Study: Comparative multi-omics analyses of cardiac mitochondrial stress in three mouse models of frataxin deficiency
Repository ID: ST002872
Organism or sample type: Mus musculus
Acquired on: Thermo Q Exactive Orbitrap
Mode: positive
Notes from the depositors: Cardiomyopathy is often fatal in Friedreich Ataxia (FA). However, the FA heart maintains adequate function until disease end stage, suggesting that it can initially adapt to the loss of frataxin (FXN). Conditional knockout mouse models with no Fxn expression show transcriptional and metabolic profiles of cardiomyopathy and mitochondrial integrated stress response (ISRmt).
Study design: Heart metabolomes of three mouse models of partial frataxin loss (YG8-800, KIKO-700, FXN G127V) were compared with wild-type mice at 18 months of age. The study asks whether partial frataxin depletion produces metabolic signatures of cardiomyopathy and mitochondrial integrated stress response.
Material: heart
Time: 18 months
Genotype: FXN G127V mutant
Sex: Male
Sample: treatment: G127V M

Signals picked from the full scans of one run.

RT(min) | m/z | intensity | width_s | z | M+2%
8.79 | 304.008 | 7.0e4 | 9 | - | -
8.81 | 161.130 | 2.5e5 | 15 | - | -
8.81 | 182.115 | 2.3e5 | 12 | - | -
8.81 | 144.066 | 2.1e5 | 12 | - | -
8.81 | 200.069 | 1.1e5 | 16 | - | -
8.81 | 125.021 | 7.8e4 | 10 | - | -
8.81 | 173.092 | 7.3e4 | 11 | - | -
8.81 | 344.985 | 2.9e4 | 12 | - | -
8.81 | 342.083 | 2.5e4 | 5 | - | -
8.83 | 319.259 | 1.2e5 | 7 | - | -
8.83 | 260.081 | 1.1e5 | 15 | - | -
8.83 | 345.199 | 7.2e4 | 7 | - | -
8.83 | 140.071 | 5.9e4 | 17 | - | -
8.86 | 285.130 | 2.0e5 | 15 | - | -
8.86 | 327.008 | 8.1e4 | 6 | - | -
8.86 | 102.034 | 5.9e4 | 16 | - | -
8.88 | 122.075 | 2.8e5 | 9 | - | -
8.88 | 160.124 | 2.2e5 | 17 | - | -
8.88 | 102.091 | 1.8e5 | 18 | - | -
8.88 | 244.103 | 1.4e5 | 15 | - | -
8.88 | 103.039 | 1.3e5 | 12 | - | -
8.88 | 307.222 | 1.1e5 | 7 | - | -
8.88 | 166.047 | 6.5e4 | 14 | - | -
8.90 | 104.103 | 2.3e5 | 5 | - | -
8.90 | 185.098 | 2.0e5 | 14 | - | -
8.90 | 305.027 | 1.1e5 | 12 | - | -
8.90 | 149.060 | 7.4e4 | 6 | - | -
8.90 | 136.112 | 7.2e4 | 11 | - | -
8.90 | 149.023 | 7.0e4 | 14 | - | -
8.92 | 344.098 | 2.4e5 | 22 | - | -
8.92 | 263.233 | 1.4e5 | 10 | - | -
8.92 | 686.201 | 3.9e4 | 14 | - | -
8.94 | 162.128 | 2.2e5 | 15 | - | -
8.94 | 162.132 | 1.5e5 | 18 | - | -
8.94 | 227.055 | 1.3e5 | 22 | - | -
8.94 | 162.614 | 1.1e5 | 16 | - | -
8.94 | 499.112 | 1.1e5 | 20 | - | -
8.94 | 159.158 | 8.3e4 | 57 | - | -
8.94 | 325.124 | 7.9e4 | 12 | - | -
8.94 | 162.144 | 6.4e4 | 17 | - | -
8.94 | 422.180 | 2.7e4 | 9 | - | -
8.96 | 233.167 | 3.2e5 | 9 | - | -
8.96 | 221.186 | 1.3e5 | 6 | - | -
8.96 | 212.128 | 9.9e4 | 7 | - | -
8.96 | 297.991 | 4.3e4 | 45 | - | -
8.96 | 263.080 | 3.5e4 | 12 | - | -
8.96 | 371.116 | 2.4e4 | 24 | - | -
8.98 | 136.076 | 3.4e5 | 19 | - | -
8.98 | 105.104 | 2.4e5 | 10 | - | -
8.98 | 162.056 | 1.1e5 | 25 | - | -
8.98 | 123.044 | 1.0e5 | 14 | - | -
8.98 | 118.065 | 9.6e4 | 16 | - | -
8.98 | 407.127 | 9.4e4 | 12 | - | -
8.98 | 347.106 | 7.3e4 | 7 | - | -
8.98 | 94.053 | 4.1e4 | 56 | - | -
9.00 | 165.054 | 2.8e5 | 17 | - | -
9.00 | 462.176 | 2.4e5 | 12 | - | -
9.00 | 341.102 | 1.3e5 | 17 | - | -
9.00 | 423.104 | 1.1e5 | 11 | - | -
9.00 | 232.170 | 9.3e4 | 7 | - | -
9.00 | 400.020 | 8.5e4 | 7 | - | -
9.00 | 119.049 | 6.8e4 | 9 | - | -
9.00 | 135.055 | 6.6e4 | 66 | - | -
9.00 | 205.076 | 5.4e4 | 9 | - | -
9.00 | 342.033 | 3.5e4 | 29 | - | -
9.00 | 362.061 | 3.0e4 | 10 | - | -
9.02 | 280.070 | 2.7e5 | 20 | - | -
9.02 | 228.051 | 1.5e5 | 17 | - | -
9.02 | 151.097 | 1.4e5 | 63 | - | -
9.02 | 122.109 | 9.9e4 | 12 | - | -
9.02 | 125.089 | 9.5e4 | 10 | - | -
9.02 | 110.060 | 8.7e4 | 56 | - | -
9.02 | 183.025 | 8.4e4 | 19 | - | -
9.02 | 246.100 | 7.5e4 | 12 | - | -
9.02 | 483.114 | 3.0e4 | 6 | - | -
9.04 | 206.070 | 3.0e5 | 22 | - | -
9.04 | 265.112 | 2.3e5 | 16 | - | -
9.04 | 446.198 | 1.8e5 | 14 | 1 | -
9.04 | 226.045 | 1.1e5 | 11 | - | -
9.04 | 157.097 | 8.5e4 | 10 | - | -
9.04 | 473.096 | 6.4e4 | 14 | - | -
9.04 | 251.185 | 6.4e4 | 145 | - | -
9.04 | 327.008 | 6.3e4 | 15 | - | -
9.04 | 168.052 | 6.3e4 | 10 | - | -
9.06 | 144.102 | 2.6e5 | 12 | - | -
9.06 | 291.191 | 1.8e5 | 11 | - | -
9.06 | 264.050 | 1.8e5 | 26 | - | -
9.06 | 140.037 | 1.3e5 | 15 | - | -
9.06 | 98.975 | 9.1e4 | 31 | - | -
9.06 | 304.176 | 8.5e4 | 35 | - | -
9.06 | 116.143 | 8.2e4 | 50 | - | -
9.06 | 460.041 | 8.2e4 | 14 | - | -
9.06 | 116.107 | 8.1e4 | 50 | - | -
9.06 | 568.421 | 7.4e4 | 12 | - | -
9.06 | 144.048 | 7.2e4 | 22 | - | -
9.06 | 303.056 | 6.4e4 | 20 | - | -
9.06 | 201.087 | 6.3e4 | 20 | - | -
9.06 | 140.082 | 6.1e4 | 20 | - | -
9.06 | 259.190 | 5.8e4 | 9 | - | -
9.06 | 411.094 | 3.7e4 | 12 | - | -
9.06 | 117.074 | 2.7e4 | 15 | - | -
9.08 | 273.123 | 3.0e5 | 16 | - | -
9.08 | 122.409 | 1.1e5 | 11 | - | -
9.08 | 73.052 | 1.0e5 | 12 | - | -
9.08 | 103.087 | 9.6e4 | 51 | - | -
9.08 | 319.076 | 9.5e4 | 22 | - | -
9.08 | 221.053 | 9.1e4 | 24 | - | -
9.08 | 439.091 | 8.7e4 | 17 | - | -
9.08 | 327.143 | 7.0e4 | 19 | - | -
9.08 | 248.036 | 6.5e4 | 19 | - | -
9.08 | 242.081 | 6.3e4 | 16 | - | -
9.08 | 610.184 | 6.0e4 | 10 | - | -
9.08 | 483.134 | 5.7e4 | 10 | - | -
9.08 | 147.044 | 5.4e4 | 20 | - | -
9.08 | 307.062 | 5.4e4 | 24 | - | -
9.08 | 120.081 | 5.4e4 | 12 | - | -
9.08 | 105.068 | 3.1e4 | 10 | - | -
9.10 | 250.145 | 2.8e5 | 14 | - | -
9.10 | 154.005 | 2.5e5 | 69 | - | -
9.10 | 359.219 | 1.6e5 | 12 | - | -
9.10 | 272.126 | 1.3e5 | 14 | - | -
9.10 | 326.148 | 1.0e5 | 11 | - | -
9.10 | 283.058 | 8.4e4 | 11 | - | -
9.10 | 270.148 | 8.0e4 | 14 | - | -
9.10 | 247.096 | 7.5e4 | 6 | - | -
9.10 | 131.163 | 7.4e4 | 53 | - | -
9.10 | 265.069 | 7.1e4 | 5 | - | -
9.10 | 87.044 | 7.0e4 | 22 | - | -
9.10 | 262.030 | 6.4e4 | 9 | - | -
9.10 | 181.015 | 5.8e4 | 11 | - | -
9.10 | 362.137 | 5.8e4 | 5 | - | -
9.10 | 343.067 | 5.7e4 | 6 | - | -
9.10 | 220.044 | 3.6e4 | 14 | - | -
9.10 | 194.114 | 2.8e4 | 10 | - | -
9.12 | 122.091 | 2.6e5 | 12 | - | -
9.12 | 104.992 | 1.7e5 | 47 | - | -
9.12 | 423.115 | 1.5e5 | 16 | - | -
9.12 | 267.122 | 1.5e5 | 20 | - | -
9.12 | 276.155 | 1.3e5 | 11 | - | -
9.12 | 199.001 | 1.1e5 | 23 | - | -
9.12 | 205.155 | 1.0e5 | 13 | - | -
9.12 | 128.143 | 1.0e5 | 56 | - | -
9.12 | 363.093 | 1.0e5 | 20 | - | -
9.12 | 144.982 | 8.8e4 | 45 | - | -
9.12 | 278.124 | 8.6e4 | 7 | - | -
9.12 | 190.108 | 8.4e4 | 45 | - | -
9.12 | 213.160 | 7.8e4 | 18 | - | -
9.12 | 201.055 | 7.7e4 | 12 | - | -
9.12 | 379.070 | 7.1e4 | 16 | - | -
9.12 | 280.005 | 7.0e4 | 22 | - | -
9.12 | 280.982 | 5.9e4 | 19 | - | -
9.12 | 244.095 | 5.9e4 | 6 | - | -
9.12 | 348.070 | 5.7e4 | 14 | - | -
9.12 | 328.120 | 5.4e4 | 10 | - | -
9.12 | 368.066 | 5.1e4 | 9 | - | -
9.12 | 98.060 | 5.0e4 | 16 | - | -
9.12 | 171.077 | 4.9e4 | 45 | - | -
9.12 | 173.092 | 4.8e4 | 24 | - | -
9.12 | 190.050 | 4.7e4 | 28 | - | -
9.12 | 373.322 | 4.4e4 | 16 | - | -
9.14 | 144.063 | 3.1e5 | 16 | - | -
9.14 | 122.117 | 1.8e5 | 16 | - | -
9.14 | 148.078 | 1.4e5 | 27 | - | -
9.14 | 267.113 | 9.5e4 | 10 | - | -
9.14 | 139.087 | 8.1e4 | 61 | - | -
9.14 | 157.134 | 7.1e4 | 43 | - | -
9.14 | 244.129 | 7.1e4 | 9 | - | -
9.14 | 259.013 | 6.5e4 | 14 | - | -
9.14 | 384.055 | 6.4e4 | 15 | - | -
9.14 | 324.034 | 6.4e4 | 19 | - | -
9.14 | 301.101 | 5.7e4 | 9 | - | -
9.14 | 156.102 | 5.1e4 | 6 | - | -
9.14 | 315.158 | 5.0e4 | 9 | - | -
9.14 | 378.038 | 4.2e4 | 24 | - | -
9.16 | 139.050 | 2.5e5 | 18 | - | -
9.16 | 203.223 | 1.7e5 | 48 | - | -
9.16 | 278.008 | 1.6e5 | 26 | - | -
9.16 | 164.067 | 1.5e5 | 24 | - | -
9.16 | 244.112 | 1.1e5 | 9 | - | -
9.16 | 255.091 | 1.0e5 | 11 | - | -
9.16 | 100.112 | 9.6e4 | 48 | - | -
9.16 | 286.075 | 8.8e4 | 22 | - | -
9.16 | 384.043 | 8.8e4 | 25 | - | -
9.16 | 226.073 | 8.5e4 | 15 | - | -
9.16 | 152.082 | 8.1e4 | 51 | - | -
9.16 | 155.082 | 6.4e4 | 44 | - | -
9.16 | 170.970 | 6.1e4 | 16 | - | -
9.16 | 260.124 | 5.6e4 | 10 | - | -
9.16 | 223.053 | 5.4e4 | 26 | - | -
9.16 | 112.076 | 5.0e4 | 51 | - | -
9.16 | 264.093 | 4.9e4 | 21 | - | -
9.16 | 181.020 | 4.6e4 | 33 | - | -
9.16 | 391.123 | 4.5e4 | 9 | - | -
9.16 | 431.140 | 4.4e4 | 16 | - | -
9.16 | 142.086 | 4.3e4 | 40 | - | -
9.16 | 158.013 | 4.3e4 | 36 | - | -
9.16 | 133.105 | 4.1e4 | 42 | - | -
9.16 | 181.036 | 4.0e4 | 17 | - | -
9.16 | 94.065 | 3.9e4 | 45 | - | -
9.16 | 225.196 | 3.8e4 | 42 | - | -
9.16 | 201.124 | 3.7e4 | 42 | - | -
9.18 | 215.223 | 2.8e5 | 47 | 1 | -
9.18 | 157.061 | 1.8e5 | 13 | - | -
9.18 | 178.108 | 1.8e5 | 13 | - | -
9.18 | 194.085 | 1.5e5 | 14 | - | -
9.18 | 122.110 | 9.6e4 | 9 | - | -
9.18 | 174.087 | 8.9e4 | 10 | - | -
9.18 | 227.223 | 7.9e4 | 25 | - | -
9.18 | 131.118 | 6.7e4 | 42 | - | -
9.18 | 369.154 | 6.7e4 | 9 | - | -
9.18 | 124.082 | 6.0e4 | 9 | - | -
9.18 | 129.139 | 5.7e4 | 10 | - | -
9.18 | 200.059 | 5.3e4 | 18 | - | -
9.18 | 160.097 | 5.0e4 | 42 | - | -
9.18 | 270.049 | 5.0e4 | 10 | - | -
9.18 | 444.064 | 4.8e4 | 25 | - | -
9.18 | 248.113 | 4.8e4 | 14 | - | -
9.18 | 208.081 | 4.4e4 | 6 | - | -
9.18 | 224.113 | 4.1e4 | 19 | - | -
9.18 | 112.112 | 3.9e4 | 15 | - | -
9.18 | 246.108 | 3.7e4 | 10 | - | -
9.18 | 303.098 | 3.6e4 | 18 | - | -
9.18 | 191.082 | 3.3e4 | 42 | - | -
9.18 | 153.077 | 3.3e4 | 39 | - | -
9.21 | 194.118 | 2.0e5 | 60 | - | -
9.21 | 207.081 | 1.2e5 | 15 | - | -
9.21 | 230.140 | 1.1e5 | 47 | - | -
9.21 | 179.054 | 8.1e4 | 13 | - | -
9.21 | 407.101 | 7.7e4 | 10 | - | -
9.21 | 84.081 | 7.4e4 | 47 | - | -
9.21 | 167.082 | 6.9e4 | 45 | - | -
9.21 | 185.092 | 6.2e4 | 23 | - | -
9.21 | 192.123 | 5.9e4 | 14 | - | -
9.21 | 161.071 | 5.9e4 | 41 | - | -
9.21 | 286.026 | 5.0e4 | 13 | - | -
9.21 | 215.158 | 5.0e4 | 37 | - | -
9.21 | 760.220 | 4.6e4 | 18 | - | -
9.21 | 150.077 | 4.5e4 | 17 | - | -
9.21 | 150.091 | 4.5e4 | 36 | - | -
9.21 | 230.114 | 3.9e4 | 9 | - | -
9.21 | 108.081 | 3.7e4 | 44 | - | -
9.21 | 180.066 | 3.7e4 | 40 | - | -
9.21 | 205.102 | 3.0e4 | 10 | - | -
9.23 | 188.128 | 6.7e4 | 15 | - | -
9.23 | 203.103 | 6.2e4 | 10 | - | -
9.23 | 439.146 | 5.9e4 | 10 | - | -
9.23 | 169.097 | 4.9e4 | 43 | - | -
9.23 | 111.092 | 3.9e4 | 40 | - | -
9.23 | 206.102 | 3.6e4 | 9 | - | -
9.23 | 185.053 | 3.3e4 | 6 | - | -
9.23 | 141.102 | 3.0e4 | 34 | - | -
9.23 | 685.204 | 2.4e4 | 37 | - | -
9.25 | 158.165 | 1.6e5 | 46 | - | -
9.25 | 324.077 | 5.5e4 | 11 | - | -
9.25 | 145.097 | 4.2e4 | 34 | - | -
9.25 | 122.547 | 4.1e4 | 17 | - | -
9.25 | 147.081 | 4.1e4 | 18 | - | -
9.25 | 340.054 | 4.0e4 | 11 | - | -
9.25 | 209.078 | 3.7e4 | 20 | - | -
9.25 | 241.155 | 3.6e4 | 41 | - | -
9.25 | 145.134 | 3.6e4 | 36 | - | -
9.25 | 466.046 | 3.4e4 | 9 | - | -
9.25 | 178.123 | 3.2e4 | 36 | - | -
9.25 | 180.102 | 3.1e4 | 35 | - | -
9.25 | 182.093 | 3.1e4 | 32 | - | -
9.25 | 127.062 | 3.1e4 | 34 | - | -
9.25 | 185.059 | 3.0e4 | 41 | - | -
9.25 | 165.066 | 2.6e4 | 40 | - | -
9.27 | 204.098 | 3.0e5 | 15 | - | -
9.27 | 97.076 | 7.7e4 | 61 | - | -
9.27 | 318.072 | 5.3e4 | 13 | - | -
9.27 | 143.118 | 3.8e4 | 35 | - | -
9.27 | 201.026 | 3.6e4 | 45 | - | -
9.27 | 153.139 | 3.3e4 | 39 | - | -
9.27 | 204.995 | 3.2e4 | 27 | - | -
9.27 | 160.181 | 3.0e4 | 27 | - | -
9.27 | 176.071 | 2.4e4 | 11 | - | -
9.27 | 97.991 | 2.4e4 | 17 | - | -
9.29 | 302.095 | 9.8e4 | 14 | - | -
9.29 | 219.145 | 8.1e4 | 13 | - | -
9.29 | 136.112 | 5.3e4 | 40 | - | -
9.29 | 89.115 | 3.4e4 | 39 | - | -
9.29 | 400.075 | 3.4e4 | 6 | - | -
9.29 | 155.118 | 2.8e4 | 32 | - | -
9.29 | 96.064 | 2.6e4 | 32 | - | -
9.29 | 183.074 | 2.6e4 | 5 | - | -
9.31 | 147.077 | 7.3e4 | 35 | - | -
9.31 | 197.090 | 6.9e4 | 15 | - | -
9.31 | 181.037 | 3.8e4 | 30 | - | -
9.31 | 218.034 | 2.5e4 | 23 | - | -
9.31 | 147.092 | 2.5e4 | 34 | - | -
9.33 | 119.090 | 1.4e5 | 43 | - | -
9.33 | 282.068 | 7.8e4 | 16 | - | -
9.33 | 112.087 | 4.3e4 | 37 | - | -
9.33 | 127.100 | 4.1e4 | 22 | - | -
9.33 | 114.070 | 3.4e4 | 16 | - | -
9.33 | 361.004 | 3.0e4 | 12 | - | -
9.33 | 162.087 | 2.8e4 | 8 | - | -
9.33 | 218.139 | 2.6e4 | 34 | - | -
9.33 | 126.107 | 2.5e4 | 9 | - | -
9.33 | 151.050 | 2.5e4 | 12 | - | -
9.35 | 176.139 | 1.1e5 | 20 | - | -
9.35 | 128.082 | 3.4e4 | 35 | - | -
9.35 | 114.062 | 2.8e4 | 29 | - | -
9.35 | 211.097 | 2.6e4 | 30 | - | -
9.35 | 265.053 | 2.4e4 | 16 | - | -
9.38 | 109.076 | 2.2e5 | 32 | - | -
9.38 | 255.155 | 1.2e5 | 17 | - | -
9.38 | 203.015 | 1.0e5 | 18 | - | -
9.38 | 298.046 | 1.0e5 | 17 | - | -
9.38 | 192.087 | 7.1e4 | 12 | - | -
9.38 | 281.030 | 6.8e4 | 35 | - | -
9.38 | 277.137 | 5.6e4 | 13 | - | -
9.38 | 279.001 | 5.3e4 | 16 | - | -
9.38 | 245.043 | 3.3e4 | 22 | - | -
9.38 | 304.050 | 3.1e4 | 14 | - | -
9.38 | 254.997 | 3.0e4 | 27 | - | -
9.38 | 130.123 | 2.4e4 | 31 | - | -
9.40 | 205.068 | 1.2e5 | 16 | - | -
9.40 | 188.092 | 7.4e4 | 13 | - | -
9.40 | 174.113 | 7.1e4 | 17 | - | -
9.40 | 281.054 | 6.2e4 | 17 | - | -
9.40 | 422.159 | 3.8e4 | 23 | - | -
9.40 | 320.028 | 2.8e4 | 6 | - | -
9.40 | 178.050 | 2.7e4 | 37 | - | -
9.40 | 202.108 | 2.6e4 | 29 | - | -
9.42 | 258.110 | 1.6e5 | 14 | - | -
9.42 | 306.116 | 1.0e5 | 20 | - | -
9.42 | 130.061 | 2.7e4 | 30 | - | -
9.44 | 117.066 | 9.0e4 | 26 | - | -
9.44 | 165.114 | 5.9e4 | 45 | - | -
9.44 | 180.978 | 5.7e4 | 36 | - | -
9.44 | 265.077 | 5.3e4 | 14 | - | -
9.44 | 134.118 | 4.5e4 | 29 | - | -
9.44 | 150.113 | 4.2e4 | 21 | - | -
9.44 | 175.144 | 2.4e4 | 9 | - | -
9.46 | 127.050 | 1.7e5 | 17 | - | -
9.46 | 203.139 | 4.7e4 | 17 | - | -
9.46 | 170.048 | 3.9e4 | 12 | - | -
9.46 | 303.036 | 2.4e4 | 13 | - | -
9.48 | 206.028 | 1.5e5 | 32 | - | -
9.48 | 179.995 | 4.3e4 | 30 | - | -
9.48 | 223.092 | 3.6e4 | 14 | - | -
9.48 | 287.059 | 3.5e4 | 14 | - | -
9.48 | 404.993 | 2.6e4 | 17 | - | -
9.48 | 231.098 | 2.5e4 | 10 | - | -
9.51 | 262.982 | 1.5e5 | 29 | - | -
9.51 | 385.129 | 8.8e4 | 14 | - | -
9.51 | 239.019 | 7.8e4 | 30 | - | -
9.51 | 364.017 | 4.6e4 | 26 | - | -
9.51 | 297.007 | 3.7e4 | 27 | - | -
9.51 | 223.009 | 3.2e4 | 29 | - | -
9.51 | 140.070 | 2.8e4 | 16 | - | -
9.51 | 209.052 | 2.7e4 | 20 | - | -
9.51 | 144.138 | 2.6e4 | 29 | - | -
9.53 | 247.004 | 1.4e5 | 41 | - | -
9.53 | 280.139 | 8.8e4 | 14 | - | -
9.53 | 379.994 | 4.1e4 | 22 | - | -
9.53 | 322.006 | 3.3e4 | 25 | - | -
9.53 | 114.070 | 2.7e4 | 21 | - | -
9.53 | 177.087 | 2.6e4 | 9 | - | -
9.55 | 162.076 | 3.8e4 | 23 | - | -
9.55 | 148.994 | 2.8e4 | 22 | - | -
9.57 | 124.087 | 3.3e5 | 41 | - | -
9.57 | 183.044 | 2.2e5 | 12 | - | -
9.57 | 204.109 | 2.0e5 | 14 | - | -
9.57 | 99.055 | 6.5e4 | 40 | - | -
9.57 | 227.007 | 4.0e4 | 13 | - | -
9.57 | 288.192 | 3.7e4 | 9 | - | -
9.57 | 123.087 | 2.7e4 | 17 | - | -
9.57 | 193.002 | 2.7e4 | 25 | - | -
9.57 | 338.968 | 2.5e4 | 23 | - | -
9.59 | 276.144 | 1.1e5 | 13 | - | -
9.59 | 245.075 | 9.1e4 | 20 | - | -
9.59 | 206.102 | 4.8e4 | 13 | - | -
9.59 | 210.017 | 3.4e4 | 10 | - | -
9.59 | 238.987 | 2.8e4 | 22 | - | -
9.61 | 128.954 | 1.5e5 | 34 | - | -
9.61 | 174.088 | 8.2e4 | 14 | - | -
9.61 | 126.022 | 5.5e4 | 42 | - | -
9.61 | 247.140 | 4.6e4 | 13 | - | -
9.61 | 138.022 | 2.8e4 | 8 | - | -
9.64 | 197.059 | 3.0e5 | 12 | - | -
9.64 | 219.041 | 8.5e4 | 12 | - | -
9.64 | 290.160 | 7.1e4 | 9 | - | -
9.64 | 188.035 | 5.8e4 | 12 | - | -
9.64 | 168.123 | 5.4e4 | 39 | - | -
9.64 | 107.967 | 4.9e4 | 23 | - | -
9.64 | 241.023 | 4.8e4 | 9 | - | -
9.64 | 80.948 | 3.4e4 | 42 | - | -
9.66 | 171.113 | 3.4e5 | 46 | 1 | -
9.66 | 254.081 | 1.8e5 | 12 | - | -
9.66 | 225.030 | 7.0e4 | 45 | - | -
9.66 | 344.134 | 6.2e4 | 12 | - | -
9.66 | 276.063 | 4.6e4 | 10 | - | -
9.66 | 203.053 | 3.3e4 | 6 | - | -
9.66 | 416.374 | 3.0e4 | 25 | - | -
9.66 | 208.025 | 2.6e4 | 27 | - | -
9.66 | 302.974 | 2.5e4 | 20 | - | -
9.66 | 393.298 | 2.5e4 | 17 | - | -
